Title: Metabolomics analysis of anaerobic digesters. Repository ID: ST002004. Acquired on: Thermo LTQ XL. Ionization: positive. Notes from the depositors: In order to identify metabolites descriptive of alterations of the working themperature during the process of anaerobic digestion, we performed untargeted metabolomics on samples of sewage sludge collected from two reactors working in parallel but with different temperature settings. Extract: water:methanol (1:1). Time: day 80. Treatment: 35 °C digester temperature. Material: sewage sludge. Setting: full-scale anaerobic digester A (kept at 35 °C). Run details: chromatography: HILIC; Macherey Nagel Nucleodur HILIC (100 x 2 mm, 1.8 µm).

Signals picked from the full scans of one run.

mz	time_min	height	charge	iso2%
419.276	10.51	2.2e4	-	-
146.093	10.51	2.1e4	-	-
593.200	10.52	2.7e5	1	-
180.978	10.52	6.2e4	-	-
609.175	10.52	4.4e4	-	-
222.005	10.52	4.1e4	-	-
450.649	10.52	4.0e4	-	-
349.027	10.52	3.1e4	-	-
375.250	10.52	1.7e4	-	-
347.032	10.54	3.3e5	-	-
140.068	10.54	1.4e5	-	-
406.073	10.54	2.0e4	-	-
204.141	10.54	1.6e4	-	-
156.041	10.54	1.5e4	-	-
369.014	10.55	1.0e5	-	-
331.080	10.55	3.9e4	-	-
239.099	10.55	3.2e4	-	-
568.176	10.55	2.9e4	-	-
62.981	10.55	2.2e4	-	-
311.095	10.55	1.4e4	-	-
299.044	10.56	6.7e4	-	-
277.062	10.56	6.0e4	-	-
507.328	10.56	2.1e4	-	-
371.080	10.56	1.9e4	-	-
239.100	10.58	5.8e4	-	-
451.016	10.58	3.7e4	-	-
173.788	10.58	1.7e4	-	-
204.967	10.58	1.6e4	-	-
414.079	10.58	1.5e4	-	-
64.023	10.59	3.5e4	-	-
241.110	10.59	2.8e4	-	-
239.111	10.61	4.3e4	-	-
693.086	10.61	3.6e4	-	-
269.010	10.61	2.8e4	-	-
239.115	10.61	2.3e4	-	-
263.093	10.61	2.2e4	-	-
310.100	10.61	1.7e4	-	-
521.168	10.64	4.7e4	-	-
543.149	10.64	4.1e4	-	-
499.185	10.64	3.7e4	-	-
477.204	10.64	3.0e4	-	-
381.047	10.64	2.4e4	-	-
447.076	10.65	3.0e5	-	-
611.082	10.65	9.0e4	-	-
268.988	10.65	4.3e4	-	-
240.103	10.65	2.4e4	-	-
269.015	10.65	2.2e4	-	-
268.973	10.65	1.9e4	-	-
134.018	10.65	1.7e4	-	-
239.102	10.67	5.3e4	-	-
262.084	10.67	2.4e4	-	-
261.094	10.68	2.9e4	-	-
254.983	10.68	2.3e4	-	-
194.575	10.68	1.8e4	-	-
105.242	10.68	1.5e4	-	-
239.213	10.68	1.4e4	-	-
529.078	10.70	1.3e5	-	-
332.074	10.70	4.0e4	-	-
693.087	10.70	3.7e4	-	-
187.032	10.70	3.6e4	-	-
435.009	10.70	2.9e4	-	-
66.149	10.70	2.0e4	-	-
448.079	10.71	3.6e4	-	-
128.953	10.71	3.4e4	-	-
74.096	10.71	2.3e4	-	-
62.981	10.71	2.1e4	-	-
268.991	10.72	8.8e4	-	-
164.948	10.72	2.4e4	-	-
164.029	10.72	1.5e4	-	-
761.018	10.74	3.9e4	-	-
350.991	10.74	2.3e4	-	-
187.003	10.75	7.8e4	-	-
186.987	10.75	5.8e4	-	-
120.519	10.75	1.5e4	-	-
292.959	10.77	4.4e4	-	-
162.951	10.77	2.8e4	-	-
374.963	10.77	2.6e4	-	-
146.018	10.78	3.8e5	-	-
269.004	10.78	1.5e5	-	-
268.992	10.78	1.3e5	-	-
434.008	10.78	1.2e5	-	-
679.015	10.78	9.1e4	-	-
269.006	10.78	8.7e4	-	-
186.988	10.81	6.6e4	-	-
268.986	10.81	3.8e4	-	-
268.977	10.81	3.5e4	-	-
90.977	10.81	1.6e4	-	-
268.984	10.83	4.5e4	-	-
186.921	10.83	4.2e4	-	-
186.984	10.83	3.9e4	-	-
326.957	10.83	3.7e4	-	-
187.008	10.83	2.8e4	-	-
328.954	10.83	1.8e4	-	-
134.018	10.83	1.7e4	-	-
597.010	10.84	2.4e5	1	-
166.016	10.84	5.4e4	-	-
269.012	10.84	4.5e4	-	-
269.008	10.84	4.1e4	-	-
325.069	10.84	3.1e4	-	-
490.963	10.84	2.7e4	-	-
413.083	10.84	2.6e4	-	-
269.126	10.84	2.6e4	-	-
268.973	10.84	2.6e4	-	-
186.973	10.84	2.5e4	-	-
680.020	10.84	2.2e4	-	-
268.870	10.84	2.2e4	-	-
326.068	10.85	3.6e4	-	-
268.980	10.85	2.5e4	-	-
61.310	10.85	2.3e4	-	-
105.242	10.85	1.3e4	-	-
271.002	10.87	8.6e4	-	-
187.069	10.87	4.3e4	-	-
435.009	10.87	2.2e4	-	-
186.958	10.87	1.9e4	-	-
244.954	10.88	1.2e5	-	-
426.988	10.88	3.6e4	-	-
65.012	10.88	3.0e4	-	-
530.981	10.88	2.7e4	-	-
330.060	10.88	2.1e4	-	-
162.950	10.90	6.6e4	-	-
516.010	10.90	5.9e4	-	-
104.984	10.90	5.6e4	-	-
246.951	10.90	4.1e4	-	-
408.960	10.90	3.0e4	-	-
495.086	10.90	2.1e4	-	-
164.029	10.90	2.0e4	-	-
93.809	10.90	1.9e4	-	-
104.990	10.91	3.2e5	-	-
105.001	10.91	4.3e4	-	-
350.995	10.91	3.4e4	-	-
186.976	10.91	3.0e4	-	-
268.993	10.93	9.7e4	-	-
82.026	10.93	9.4e4	-	-
406.072	10.94	2.0e4	-	-
198.185	10.96	2.9e4	-	-
81.988	10.96	2.6e4	-	-
61.310	10.96	2.0e4	-	-
142.938	10.97	3.9e5	-	-
164.920	10.97	3.4e5	-	-
246.923	10.97	1.7e5	-	-
287.116	10.97	5.8e4	-	-
410.929	10.97	5.6e4	-	-
187.005	10.97	3.4e4	-	-
286.118	10.97	3.2e4	-	-
353.006	10.97	3.0e4	-	-
326.066	10.97	2.8e4	-	-
187.013	10.97	1.4e4	-	-
492.932	10.98	5.2e4	-	-
448.978	10.98	4.2e4	-	-
106.045	10.98	1.6e4	-	-
144.934	10.98	1.5e4	-	-
219.017	10.98	1.4e4	-	-
328.926	11.00	1.2e5	-	-
574.935	11.01	1.8e4	-	-
128.953	11.03	4.6e4	-	-
451.150	11.03	3.2e4	-	-
62.981	11.03	1.9e4	-	-
258.131	11.04	2.1e4	-	-
426.989	11.04	2.0e4	-	-
658.091	11.07	3.0e4	-	-
158.912	11.07	1.2e4	-	-
268.979	11.10	1.8e4	-	-
203.972	11.12	2.0e4	-	-
761.018	11.12	1.3e4	-	-
80.948	11.13	1.4e5	-	-
226.988	11.14	7.3e4	-	-
391.103	11.14	2.5e4	-	-
186.983	11.14	1.8e4	-	-
434.009	11.16	4.1e4	-	-
331.077	11.16	2.4e4	-	-
65.012	11.16	1.3e4	-	-
576.086	11.17	4.4e4	-	-
262.898	11.17	1.3e4	-	-
426.988	11.19	3.8e4	-	-
594.207	11.19	2.2e4	-	-
453.632	11.19	1.3e4	-	-
390.099	11.20	2.1e5	-	-
262.981	11.20	1.0e5	-	-
344.984	11.20	9.9e4	-	-
450.649	11.20	6.5e4	-	-
308.105	11.20	2.0e4	-	-
62.060	11.20	1.3e4	-	-
308.087	11.22	3.0e4	-	-
187.032	11.22	1.6e4	-	-
186.999	11.23	1.1e5	-	-
286.107	11.23	2.4e4	-	-
428.054	11.23	1.6e4	-	-
456.965	11.23	1.4e4	-	-
104.985	11.25	2.9e4	-	-
412.081	11.26	2.2e5	-	-
105.007	11.26	4.2e4	-	-
453.082	11.26	3.2e4	-	-
483.622	11.26	2.7e4	-	-
106.996	11.26	2.1e4	-	-
326.067	11.28	3.9e4	-	-
332.074	11.28	3.9e4	-	-
344.166	11.28	2.6e4	-	-
288.117	11.28	1.7e4	-	-
494.083	11.29	1.2e5	-	-
448.978	11.29	4.7e4	-	-
597.172	11.29	3.3e4	-	-
451.647	11.29	2.4e4	-	-
204.141	11.29	1.8e4	-	-
490.962	11.29	1.6e4	-	-
74.096	11.30	3.4e4	-	-
164.029	11.30	1.6e4	-	-
170.128	11.30	1.3e4	-	-
447.076	11.32	1.9e4	-	-
535.085	11.32	1.8e4	-	-
443.628	11.32	1.6e4	-	-
187.003	11.33	2.0e4	-	-
330.061	11.33	1.9e4	-	-
82.945	11.35	4.3e4	-	-
524.623	11.35	3.1e4	-	-
60.044	11.36	3.2e5	-	-
463.624	11.36	3.8e4	-	-
414.076	11.36	2.1e4	-	-
345.988	11.36	1.2e4	-	-
88.075	11.38	4.5e4	-	-
453.084	11.39	2.6e4	-	-
164.947	11.39	1.4e4	-	-
158.912	11.39	1.1e4	-	-
165.113	11.41	3.0e4	-	-
530.981	11.41	2.2e4	-	-
81.987	11.42	4.3e4	-	-
62.981	11.42	2.8e4	-	-
413.085	11.42	2.4e4	-	-
484.123	11.42	1.7e4	-	-
367.979	11.42	1.4e4	-	-
287.116	11.44	1.6e5	-	-
310.092	11.44	1.5e5	-	-
310.099	11.44	3.9e4	-	-
471.611	11.44	3.0e4	-	-
510.057	11.44	2.6e4	-	-
508.990	11.44	2.6e4	-	-
277.061	11.44	2.4e4	-	-
460.621	11.44	2.4e4	-	-
121.974	11.44	2.2e4	-	-
173.788	11.44	2.1e4	-	-
289.113	11.44	1.4e4	-	-
99.360	11.44	1.3e4	-	-
308.079	11.44	1.3e4	-	-
331.081	11.45	4.3e4	-	-
106.971	11.45	3.2e4	-	-
371.079	11.45	2.5e4	-	-
269.007	11.45	1.6e4	-	-
74.096	11.47	3.6e4	-	-
96.921	11.47	3.3e4	-	-
286.970	11.47	2.9e4	-	-
375.250	11.47	2.1e4	-	-
286.123	11.47	1.9e4	-	-
374.962	11.47	1.4e4	-	-
64.019	11.47	1.0e4	-	-
325.072	11.48	7.5e4	-	-
452.634	11.48	3.7e4	-	-
443.628	11.48	1.3e4	-	-
428.054	11.49	3.7e4	-	-
65.019	11.51	9.0e4	-	-
406.072	11.51	5.2e4	-	-
118.086	11.51	1.7e4	-	-
73.707	11.51	1.1e4	-	-
331.073	11.51	1.1e4	-	-
366.975	11.52	1.1e5	-	-
165.113	11.52	4.0e4	-	-
203.972	11.52	3.5e4	-	-
178.125	11.52	3.2e4	-	-
615.183	11.52	3.2e4	-	-
368.051	11.52	1.6e4	-	-
308.933	11.52	1.5e4	-	-
88.075	11.54	5.8e4	-	-
567.329	11.54	2.1e4	-	-
186.992	11.55	7.0e4	-	-
609.175	11.55	5.5e4	-	-
594.203	11.55	3.5e4	-	-
332.074	11.57	3.3e4	-	-
213.089	11.57	1.1e4	-	-
330.062	11.57	1.1e4	-	-
595.197	11.58	2.9e4	-	-
260.928	11.58	2.7e4	-	-
123.092	11.58	2.3e4	-	-
262.925	11.58	1.2e4	-	-
268.188	11.58	1.1e4	-	-
346.051	11.60	1.1e5	-	-
180.987	11.60	5.8e4	-	-
74.096	11.60	3.4e4	-	-
286.120	11.60	3.2e4	-	-
366.054	11.60	3.1e4	-	-
286.107	11.60	2.9e4	-	-
453.135	11.60	1.9e4	-	-
65.012	11.60	1.8e4	-	-
128.954	11.60	1.7e4	-	-
158.912	11.60	1.6e4	-	-
105.110	11.61	4.3e4	-	-
204.967	11.61	3.8e4	-	-
463.305	11.61	2.5e4	-	-
98.918	11.61	1.8e4	-	-
610.177	11.61	1.7e4	-	-
164.947	11.61	1.2e4	-	-
104.109	11.61	9.0e3	-	-
325.073	11.63	9.7e4	-	-
326.067	11.63	7.3e4	-	-
300.946	11.63	6.8e4	-	-
220.941	11.63	1.8e4	-	-
382.949	11.64	2.0e4	-	-
386.073	11.64	1.3e4	-	-
148.060	11.66	2.2e4	-	-
156.042	11.67	2.2e4	-	-
105.023	11.67	2.2e4	-	-
165.113	11.70	4.4e4	-	-
121.969	11.70	1.3e4	-	-
242.962	11.71	2.2e4	-	-
106.996	11.71	1.4e4	-	-
214.083	11.71	1.2e4	-	-
74.096	11.73	3.3e4	-	-
308.087	11.73	2.4e4	-	-
122.945	11.73	1.0e4	-	-
80.948	11.74	6.1e4	-	-
180.987	11.74	5.4e4	-	-
551.353	11.74	1.0e4	-	-
576.086	11.76	1.3e4	-	-
388.036	11.76	1.1e4	-	-
326.957	11.76	8.3e3	-	-
180.894	11.77	1.5e4	-	-
218.943	11.79	1.1e5	-	-
321.047	11.79	1.4e4	-	-
464.307	11.79	1.3e4	-	-
308.079	11.79	1.0e4	-	-
136.940	11.80	3.6e5	-	-
165.109	11.80	4.5e4	-	-
239.043	11.80	4.3e4	-	-
82.026	11.80	3.7e4	-	-
196.083	11.80	1.6e4	-	-
567.328	11.80	1.6e4	-	-
215.125	11.80	9.6e3	-	-
207.159	11.80	8.7e3	-	-
217.061	11.82	1.5e5	1	-
122.964	11.82	8.9e4	-	-
325.072	11.82	7.8e4	-	-
233.035	11.82	4.2e4	-	-
120.968	11.82	3.5e4	-	-
255.017	11.82	2.5e4	-	-
286.106	11.82	2.5e4	-	-
197.075	11.82	1.9e4	-	-
77.071	11.82	1.2e4	-	-
178.924	11.82	1.1e4	-	-
212.106	11.83	4.2e4	-	-
286.105	11.83	2.6e4	-	-
308.933	11.83	1.3e4	-	-
104.976	11.83	1.1e4	-	-
260.044	11.83	9.5e3	-	-
153.063	11.83	9.0e3	-	-
330.065	11.83	8.5e3	-	-
195.079	11.85	3.2e5	-	-
326.067	11.85	5.8e4	-	-
138.938	11.86	4.1e4	-	-
76.503	11.86	8.6e3	-	-
426.989	11.88	1.5e4	-	-
458.347	11.88	1.0e4	-	-
268.096	11.89	4.5e4	-	-
82.945	11.89	1.8e4	-	-
144.927	11.89	1.6e4	-	-
341.023	11.89	9.6e3	-	-
428.056	11.90	2.1e4	-	-
459.137	11.90	1.3e4	-	-
74.096	11.92	5.0e4	-	-
64.017	11.92	1.7e4	-	-
114.091	11.92	1.2e4	-	-
286.106	11.93	4.4e4	-	-
308.089	11.93	3.5e4	-	-
104.997	11.93	1.7e4	-	-
324.076	11.93	1.5e4	-	-
136.940	11.95	4.3e5	-	-
80.993	11.95	1.4e4	-	-
459.634	11.95	1.2e4	-	-
360.958	11.96	3.0e4	-	-
286.099	11.96	1.3e4	-	-
222.152	11.96	9.8e3	-	-
286.254	11.96	9.1e3	-	-
375.250	11.98	1.5e4	-	-
194.571	11.98	9.4e3	-	-
308.101	11.99	5.2e4	-	-
64.017	11.99	2.5e4	-	-
464.305	11.99	1.0e4	-	-
178.125	12.05	3.9e4	-	-
594.202	12.05	3.5e4	-	-
325.072	12.07	8.6e4	-	-
324.061	12.07	1.6e4	-	-
166.016	12.07	1.1e4	-	-
286.097	12.07	1.0e4	-	-
368.051	12.07	9.5e3	-	-
234.917	12.07	8.6e3	-	-
104.988	12.08	1.6e4	-	-
610.177	12.08	1.3e4	-	-
180.894	12.08	9.8e3	-	-
348.048	12.10	1.3e4	-	-
158.912	12.10	1.2e4	-	-
324.060	12.10	1.2e4	-	-
153.063	12.10	9.6e3	-	-
265.111	12.11	2.1e4	-	-
122.945	12.11	9.1e3	-	-
